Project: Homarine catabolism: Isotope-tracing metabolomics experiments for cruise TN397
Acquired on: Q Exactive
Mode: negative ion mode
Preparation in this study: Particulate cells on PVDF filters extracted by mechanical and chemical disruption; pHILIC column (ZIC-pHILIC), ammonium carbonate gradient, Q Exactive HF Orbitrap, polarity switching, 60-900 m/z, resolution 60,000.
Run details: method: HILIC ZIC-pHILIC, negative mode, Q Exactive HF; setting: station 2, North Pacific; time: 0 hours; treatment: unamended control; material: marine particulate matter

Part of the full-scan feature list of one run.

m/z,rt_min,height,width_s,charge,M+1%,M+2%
243.1716,1.57,1.9e5,8,-,-,-
141.0913,1.57,1.1e5,8,-,-,-
114.9353,1.57,9.4e4,11,-,-,-
193.0139,1.57,7.1e4,7,-,-,-
125.0962,1.58,4.4e4,5,-,-,-
214.9686,1.60,3.2e5,6,-,-,-
99.0189,1.60,2.9e5,54,-,-,-
160.0622,1.60,1.6e5,6,-,-,-
73.0158,1.60,1.5e5,11,-,-,-
104.0243,1.60,1.4e5,29,-,-,-
165.0187,1.60,1.3e5,8,-,-,-
123.0303,1.60,7.9e4,8,-,-,-
237.0893,1.60,7.4e4,11,-,-,-
179.0569,1.60,6.3e4,17,-,-,-
100.0030,1.60,5.9e4,11,-,-,-
137.0712,1.60,5.9e4,11,-,-,-
103.0291,1.60,5.6e4,6,-,-,-
289.1452,1.60,5.1e4,7,-,-,-
160.0702,1.60,4.1e4,8,-,-,-
159.0068,1.62,2.1e5,6,-,-,-
201.1493,1.62,1.5e5,6,-,-,-
151.0393,1.62,1.3e5,6,-,-,-
216.9656,1.62,1.2e5,6,-,-,-
61.0271,1.62,8.4e4,15,-,-,-
157.0111,1.62,6.0e4,15,-,-,-
222.9699,1.62,5.6e4,23,-,-,-
242.1765,1.63,1.2e5,6,-,-,-
209.1182,1.63,1.0e5,6,-,-,-
329.1247,1.63,6.7e4,9,-,-,-
107.0491,1.63,4.7e4,5,-,-,-
238.1277,1.63,4.5e4,5,-,-,-
171.1021,1.65,2.9e5,15,-,-,-
323.1870,1.65,1.3e5,12,-,-,-
165.0404,1.65,9.1e4,8,-,-,-
263.1405,1.66,5.0e4,8,-,-,-
145.0863,1.68,1.8e5,7,-,-,-
261.1280,1.68,7.3e4,9,-,-,-
139.9372,1.68,5.5e4,34,-,-,-
229.1559,1.69,1.8e5,7,-,-,-
185.0273,1.69,9.7e4,6,-,-,-
153.0913,1.69,8.0e4,10,-,-,-
300.1820,1.71,2.8e5,8,-,-,-
112.9846,1.71,1.4e5,6,-,-,-
137.0541,1.71,6.6e4,38,-,-,-
172.0702,1.71,5.1e4,8,-,-,-
127.0755,1.71,4.7e4,8,-,-,-
129.0548,1.72,2.5e5,13,-,-,-
227.0925,1.72,1.8e5,8,-,-,-
152.0345,1.72,8.3e4,16,-,-,-
149.0825,1.72,7.5e4,113,-,-,-
147.0839,1.72,5.7e4,8,-,-,-
110.0713,1.72,4.5e4,13,-,-,-
179.0345,1.74,1.2e5,12,-,-,-
99.0077,1.74,7.7e4,10,-,-,-
197.1180,1.74,7.6e4,6,-,-,-
228.0697,1.74,5.2e4,21,-,-,-
157.0115,1.74,4.9e4,8,-,-,-
132.0194,1.75,4.9e4,6,-,-,-
126.0663,1.75,4.8e4,14,-,-,-
108.0445,1.75,4.6e4,12,-,-,-
187.1335,1.77,7.9e4,9,-,-,-
115.0139,1.77,4.2e4,22,-,-,-
255.0876,1.79,3.6e5,7,-,-,-
119.0494,1.79,7.0e4,11,-,-,-
195.1022,1.79,6.0e4,9,-,-,-
300.1927,1.80,4.9e4,16,-,-,-
155.0706,1.80,4.5e4,29,-,-,-
224.9849,1.82,2.2e5,7,-,-,-
199.0068,1.82,1.0e5,5,-,-,-
223.0974,1.82,7.3e4,15,-,-,-
211.0972,1.82,5.5e4,4,-,-,-
473.2836,1.82,4.6e4,19,-,-,-
137.0236,1.83,2.9e5,5,-,-,-
180.0331,1.83,9.6e4,5,-,-,-
287.1293,1.83,8.0e4,8,-,-,-
305.1246,1.85,1.4e5,9,-,-,-
107.0491,1.85,8.2e4,8,-,-,-
165.0915,1.85,4.8e4,8,-,-,-
169.0136,1.85,4.8e4,8,-,-,-
109.9410,1.85,4.4e4,9,-,-,-
163.0394,1.86,1.2e5,8,-,-,-
160.0836,1.86,7.1e4,11,-,-,-
93.0335,1.88,4.3e5,18,-,-,-
159.1020,1.88,8.1e4,5,-,-,-
166.0617,1.88,6.6e4,8,-,-,-
66.0166,1.88,4.9e4,7,-,-,-
239.1130,1.88,4.6e4,39,-,-,-
61.0166,1.89,4.7e5,6,-,-,-
171.0115,1.89,3.0e5,6,-,-,-
138.0188,1.89,1.8e5,11,-,-,-
165.0187,1.89,7.1e4,7,-,-,-
238.1277,1.89,5.5e4,13,-,-,-
74.9927,1.89,4.4e4,15,-,-,-
169.0508,1.91,7.7e4,31,-,-,-
215.0929,1.91,7.1e4,12,-,-,-
111.0441,1.91,6.8e4,19,-,-,-
117.0911,1.91,4.8e4,26,-,-,-
333.1199,1.91,4.4e4,8,-,-,-
134.0545,1.91,4.3e4,16,-,-,-
113.0598,1.92,9.2e4,6,-,-,-
80.0107,1.92,4.5e4,11,-,-,-
131.0705,1.94,4.4e5,6,-,-,-
219.0523,1.94,2.2e5,6,-,-,-
170.9963,1.94,8.1e4,18,-,-,-
141.0548,1.94,4.8e4,6,-,-,-
213.0436,1.96,5.5e4,6,-,-,-
98.0349,1.97,1.9e5,9,-,-,-
112.0506,1.97,1.7e5,5,-,-,-
137.0460,1.97,1.4e5,5,-,-,-
126.0300,1.97,1.0e5,4,-,-,-
72.9919,1.97,1.0e5,10,-,-,-
117.0187,1.97,9.2e4,6,-,-,-
176.0574,1.97,8.6e4,6,-,-,-
191.0569,1.97,6.9e4,30,-,-,-
93.0196,1.97,6.3e4,14,-,-,-
96.0194,1.97,6.2e4,13,-,-,-
137.0711,1.97,6.2e4,11,-,-,-
154.0614,1.97,6.0e4,5,-,-,-
116.0344,1.97,4.8e4,17,-,-,-
132.0194,1.97,4.3e4,8,-,-,-
157.0863,1.99,1.4e5,10,-,-,-
173.1178,1.99,1.2e5,5,-,-,-
61.9982,2.00,1.5e5,195,-,-,-
245.1034,2.00,1.3e5,12,-,-,-
143.0706,2.00,1.2e5,9,-,-,-
141.0186,2.00,8.4e4,5,-,-,-
109.0648,2.02,1.1e5,5,-,-,-
293.1511,2.02,6.5e4,11,-,-,-
83.0433,2.02,5.6e4,16,-,-,-
156.0559,2.03,1.5e5,6,-,-,-
117.0197,2.03,1.3e5,7,-,-,-
235.1213,2.03,9.6e4,76,-,-,-
61.0270,2.03,9.1e4,29,-,-,-
200.0574,2.03,7.8e4,15,-,-,-
112.0394,2.03,7.4e4,20,-,-,-
176.0824,2.03,7.4e4,57,-,-,-
182.0467,2.03,4.9e4,15,-,-,-
61.0358,2.06,1.2e5,31,-,-,-
183.0669,2.06,9.9e4,5,-,-,-
114.9353,2.06,9.1e4,28,-,-,-
125.0711,2.06,8.0e4,5,-,-,-
243.1000,2.06,6.5e4,37,-,-,-
230.1048,2.06,5.9e4,22,-,-,-
115.0390,2.08,1.9e5,8,-,-,-
228.0888,2.08,8.0e4,22,-,-,-
214.0805,2.08,8.0e4,28,-,-,-
140.0708,2.08,5.0e4,6,-,-,-
189.0889,2.08,4.2e4,9,-,-,-
247.1190,2.09,7.5e4,5,-,-,-
179.0345,2.11,6.4e4,5,-,-,-
162.9022,2.12,1.2e5,10,-,-,-
164.8993,2.12,1.1e5,7,-,-,-
261.1348,2.12,5.2e4,4,-,-,-
149.0542,2.12,4.9e4,9,-,-,-
124.0588,2.12,4.3e4,12,-,-,-
96.0193,2.12,4.2e4,5,-,-,-
122.0350,2.14,4.6e5,10,-,-,-
95.0604,2.14,1.2e5,69,-,-,-
235.1089,2.14,8.4e4,8,-,-,-
187.0734,2.14,8.0e4,19,-,-,-
178.0617,2.14,6.0e4,14,-,-,-
99.0553,2.14,5.6e4,10,-,-,-
227.1048,2.14,5.2e4,8,-,-,-
85.0032,2.14,4.4e4,6,-,-,-
139.0616,2.14,4.1e4,16,-,-,-
193.1078,2.15,2.1e5,7,-,-,-
132.0480,2.15,1.2e5,5,-,-,-
180.0154,2.15,1.2e5,5,-,-,-
105.0546,2.15,8.0e4,7,-,-,-
131.0435,2.15,5.2e4,9,-,-,-
61.0014,2.17,3.4e5,4,-,-,-
166.0617,2.17,9.8e4,10,-,-,-
147.0304,2.17,8.9e4,22,-,-,-
110.0713,2.17,6.6e4,11,-,-,-
151.0506,2.17,5.9e4,21,-,-,-
119.0479,2.17,5.3e4,11,-,-,-
159.0305,2.17,5.3e4,15,-,-,-
230.1049,2.17,4.6e4,25,-,-,-
132.0387,2.17,4.5e4,10,-,-,-
131.0605,2.17,4.1e4,12,-,-,-
241.0729,2.18,1.1e5,12,-,-,-
169.0864,2.18,1.1e5,6,-,-,-
93.0275,2.18,5.5e4,31,-,-,-
302.1725,2.18,4.8e4,7,-,-,-
186.0970,2.18,4.8e4,9,-,-,-
199.0611,2.20,1.6e5,15,-,-,-
128.0834,2.20,9.7e4,4,-,-,-
283.1191,2.20,8.4e4,10,-,-,-
145.0862,2.20,7.8e4,9,-,-,-
227.2018,2.20,6.5e4,7,-,-,-
218.1049,2.20,4.7e4,17,-,-,-
139.0391,2.20,4.6e4,7,-,-,-
91.9560,2.21,1.1e5,5,-,-,-
141.0548,2.21,6.6e4,5,-,-,-
100.0029,2.21,6.5e4,26,-,-,-
197.0823,2.21,5.4e4,16,-,-,-
112.0142,2.21,5.4e4,46,-,-,-
241.1199,2.21,4.4e4,5,-,-,-
92.0206,2.23,4.6e5,5,-,-,-
93.0179,2.23,2.6e5,5,-,-,-
156.9958,2.23,7.7e4,4,-,-,-
135.0806,2.23,5.9e4,5,-,-,-
131.0704,2.23,5.0e4,13,-,-,-
222.9700,2.23,4.1e4,35,-,-,-
125.0234,2.24,5.4e4,5,-,-,-
311.1691,2.24,5.4e4,6,-,-,-
201.1243,2.26,2.6e5,8,-,-,-
173.0453,2.26,2.1e5,7,-,-,-
314.0849,2.26,1.3e5,5,-,-,-
152.9856,2.26,9.7e4,6,-,-,-
248.7664,2.26,6.2e4,26,-,-,-
279.1355,2.26,6.0e4,4,-,-,-
211.0736,2.26,6.0e4,24,-,-,-
249.1784,2.26,5.5e4,13,-,-,-
105.9823,2.26,5.0e4,10,-,-,-
117.0547,2.27,4.3e5,4,-,-,-
208.1103,2.27,4.0e5,5,2,33,-
187.0612,2.27,3.1e5,9,-,-,-
187.1084,2.27,3.1e5,4,-,-,-
111.0077,2.27,2.7e5,4,-,-,-
218.0682,2.27,1.9e5,4,-,-,-
231.1352,2.27,1.8e5,5,-,-,-
99.0441,2.27,1.6e5,5,-,-,-
159.1020,2.27,1.4e5,4,-,-,-
101.0234,2.27,1.2e5,5,-,-,-
201.0773,2.27,1.1e5,23,-,-,-
115.0058,2.27,8.1e4,26,-,-,-
108.0444,2.27,7.1e4,15,-,-,-
127.0392,2.27,6.4e4,5,-,-,-
187.0978,2.27,5.6e4,14,-,-,-
207.1027,2.27,4.5e4,11,-,-,-
243.0875,2.27,4.5e4,7,-,-,-
129.0548,2.29,4.7e5,4,-,-,-
119.0163,2.29,2.4e5,3,-,-,-
99.0077,2.29,2.2e5,5,-,-,-
217.1194,2.29,1.6e5,5,-,-,-
186.1134,2.29,1.4e5,5,-,-,-
113.0234,2.29,1.3e5,5,-,-,-
143.0346,2.29,1.2e5,13,-,-,-
146.0456,2.29,1.1e5,7,-,-,-
258.1464,2.29,1.0e5,5,-,-,-
251.1041,2.29,9.2e4,4,-,-,-
111.0442,2.29,8.0e4,4,-,-,-
80.0242,2.29,7.9e4,19,-,-,-
227.0569,2.29,7.6e4,26,-,-,-
179.0569,2.29,6.6e4,30,-,-,-
164.0571,2.29,4.2e4,8,-,-,-
289.0933,2.30,3.4e5,5,1,15,-
61.0023,2.30,2.3e5,4,-,-,-
204.1240,2.30,1.3e5,5,-,-,-
61.0273,2.30,9.6e4,10,-,-,-
110.0237,2.30,8.8e4,7,-,-,-
218.1048,2.30,6.3e4,17,-,-,-
125.0598,2.30,6.0e4,18,-,-,-
156.0659,2.30,4.2e4,6,-,-,-
134.8937,2.35,6.9e4,19,-,-,-
116.0343,2.35,4.4e4,28,-,-,-
134.0463,2.39,8.6e4,20,-,-,-
74.9927,2.39,7.2e4,30,-,-,-
100.0030,2.39,6.5e4,38,-,-,-
78.9178,2.39,4.7e4,11,-,-,-
61.0361,2.41,9.6e4,9,-,-,-
61.0265,2.41,7.8e4,15,-,-,-
117.0192,2.41,5.2e4,5,-,-,-
205.0728,2.41,4.3e4,13,-,-,-
169.0976,2.42,2.1e5,35,-,-,-
61.0056,2.42,8.4e4,11,-,-,-
61.0017,2.44,3.0e5,5,-,-,-
176.0573,2.44,5.6e4,29,-,-,-
91.0390,2.44,5.2e4,72,-,-,-
141.0661,2.44,4.4e4,10,-,-,-
151.0505,2.47,7.0e4,27,-,-,-
154.0614,2.47,5.4e4,31,-,-,-
119.0479,2.47,4.8e4,14,-,-,-
61.0430,2.49,6.3e4,69,-,-,-
108.0323,2.49,4.6e4,15,-,-,-
117.0196,2.50,9.5e4,4,-,-,-
96.0193,2.50,6.6e4,27,-,-,-
128.0344,2.50,6.1e4,36,-,-,-
66.0166,2.50,6.0e4,8,-,-,-
97.0033,2.50,5.5e4,20,-,-,-
129.0297,2.50,5.3e4,26,-,-,-
134.0544,2.50,5.2e4,10,-,-,-
126.0663,2.50,5.2e4,4,-,-,-
149.0541,2.50,4.7e4,15,-,-,-
79.9562,2.50,4.5e4,15,-,-,-
178.0728,2.50,4.2e4,12,-,-,-
154.9978,2.52,8.0e4,12,-,-,-
109.9410,2.52,6.3e4,23,-,-,-
122.0238,2.53,3.7e5,18,-,-,-
96.0444,2.53,4.4e4,6,-,-,-
207.0880,2.55,5.3e4,10,-,-,-
193.0728,2.55,4.9e4,29,-,-,-
243.1000,2.55,4.9e4,9,-,-,-
228.0888,2.56,7.2e4,8,-,-,-
108.0445,2.56,4.3e4,7,-,-,-
473.2833,2.58,4.4e4,12,-,-,-
61.0364,2.59,7.9e4,8,-,-,-
68.0243,2.59,7.0e4,19,-,-,-
265.1298,2.59,5.4e4,8,-,-,-
124.0587,2.59,4.2e4,8,-,-,-
211.9122,2.62,4.5e4,9,-,-,-
116.9333,2.64,7.0e4,6,-,-,-
157.0115,2.64,5.2e4,27,-,-,-
61.0102,2.64,4.9e4,8,-,-,-
117.0196,2.67,1.2e5,10,-,-,-
147.0304,2.67,9.0e4,10,-,-,-
96.0444,2.67,8.4e4,5,-,-,-
187.0734,2.67,8.4e4,7,-,-,-
139.0617,2.67,7.8e4,20,-,-,-
93.0196,2.67,6.6e4,15,-,-,-
178.0616,2.67,6.6e4,29,-,-,-
83.0433,2.67,6.4e4,32,-,-,-
147.0557,2.67,6.0e4,23,-,-,-
200.0574,2.67,6.0e4,25,-,-,-
80.0243,2.67,5.9e4,12,-,-,-
103.0291,2.67,5.8e4,5,-,-,-
189.0889,2.67,5.0e4,8,-,-,-
205.0728,2.67,4.9e4,9,-,-,-
132.0194,2.67,4.8e4,23,-,-,-
170.0467,2.67,4.3e4,15,-,-,-
164.0571,2.67,4.2e4,7,-,-,-
114.9352,2.68,1.3e5,19,-,-,-
229.0845,2.73,5.5e4,19,-,-,-
137.0541,2.73,4.5e4,24,-,-,-
222.9698,2.73,4.1e4,12,-,-,-
79.9563,2.74,5.4e4,5,-,-,-
126.9519,2.78,1.1e5,11,-,-,-
311.1689,2.78,4.7e4,6,-,-,-
227.0503,2.79,4.3e4,17,-,-,-
196.9101,2.81,1.1e5,19,-,-,-
221.0679,2.81,6.4e4,18,-,-,-
249.1780,2.82,5.8e4,22,-,-,-
126.9040,2.82,5.2e4,23,-,-,-
105.9824,2.82,5.0e4,29,-,-,-
248.7665,2.84,7.3e4,13,-,-,-
138.0300,2.85,1.0e5,16,-,-,-
178.0729,2.85,4.3e4,6,-,-,-
185.0457,2.85,4.1e4,8,-,-,-
164.0571,2.85,4.1e4,7,-,-,-
61.0047,2.88,1.0e5,22,-,-,-
122.0350,2.91,4.6e5,17,-,-,-
61.0362,2.91,6.8e4,13,-,-,-
97.0032,2.91,6.0e4,12,-,-,-
108.0446,2.91,5.0e4,30,-,-,-
115.0139,2.91,4.4e4,29,-,-,-
200.0576,2.93,5.6e4,18,-,-,-
193.0726,2.93,5.5e4,11,-,-,-
107.0604,2.93,4.6e4,7,-,-,-
187.1085,2.95,7.0e4,16,-,-,-
99.0077,2.95,6.8e4,14,-,-,-
241.0839,2.95,6.4e4,19,-,-,-
133.9909,2.95,5.3e4,15,-,-,-
112.0506,2.96,1.7e5,6,-,-,-
146.0352,2.96,1.5e5,12,-,-,-
117.0196,2.96,1.1e5,8,-,-,-
176.0572,2.96,9.2e4,11,-,-,-
126.0299,2.96,7.9e4,11,-,-,-
99.0553,2.96,7.8e4,43,-,-,-
239.1401,2.96,7.8e4,89,-,-,-
137.0541,2.96,7.5e4,8,-,-,-
93.0276,2.96,6.5e4,52,-,-,-
116.0343,2.96,6.5e4,8,-,-,-
122.0543,2.96,6.5e4,6,-,-,-
85.0032,2.96,6.4e4,22,-,-,-
93.0190,2.96,6.0e4,20,-,-,-
137.0711,2.96,5.7e4,31,-,-,-
67.0289,2.98,3.7e5,8,-,-,-
108.0193,2.98,2.9e5,13,-,-,-
177.0776,2.98,2.8e5,12,-,-,-
160.0622,2.98,1.7e5,8,-,-,-
94.0036,2.98,7.7e4,29,-,-,-
119.0162,2.98,7.1e4,7,-,-,-
178.0617,2.98,6.4e4,17,-,-,-
164.0570,2.98,6.0e4,8,-,-,-
191.0569,2.98,5.8e4,14,-,-,-
239.1129,2.98,5.2e4,45,-,-,-
158.0545,2.98,4.2e4,24,-,-,-
65.9974,2.99,3.9e5,8,-,-,-
215.0096,2.99,5.3e4,18,-,-,-
214.0800,2.99,5.2e4,19,-,-,-
92.0130,2.99,4.9e4,8,-,-,-
112.0142,2.99,4.7e4,5,-,-,-
103.0291,3.02,4.7e4,7,-,-,-
147.0557,3.02,4.6e4,15,-,-,-
237.0893,3.04,4.8e4,8,-,-,-
172.0704,3.04,4.0e4,7,-,-,-
213.0735,3.07,6.8e4,7,-,-,-
473.2830,3.08,4.2e4,17,-,-,-
102.0550,3.15,2.1e5,131,-,-,-
229.0841,3.15,4.0e4,6,-,-,-
112.0506,3.16,2.3e5,4,-,-,-
167.0570,3.16,2.0e5,92,-,-,-
98.0349,3.16,1.8e5,4,-,-,-
104.0243,3.16,1.7e5,5,-,-,-
166.0617,3.16,1.5e5,5,-,-,-
151.0617,3.16,1.4e5,5,-,-,-
158.0464,3.16,1.3e5,8,-,-,-
152.0458,3.16,1.3e5,5,-,-,-
140.0457,3.16,1.3e5,6,-,-,-
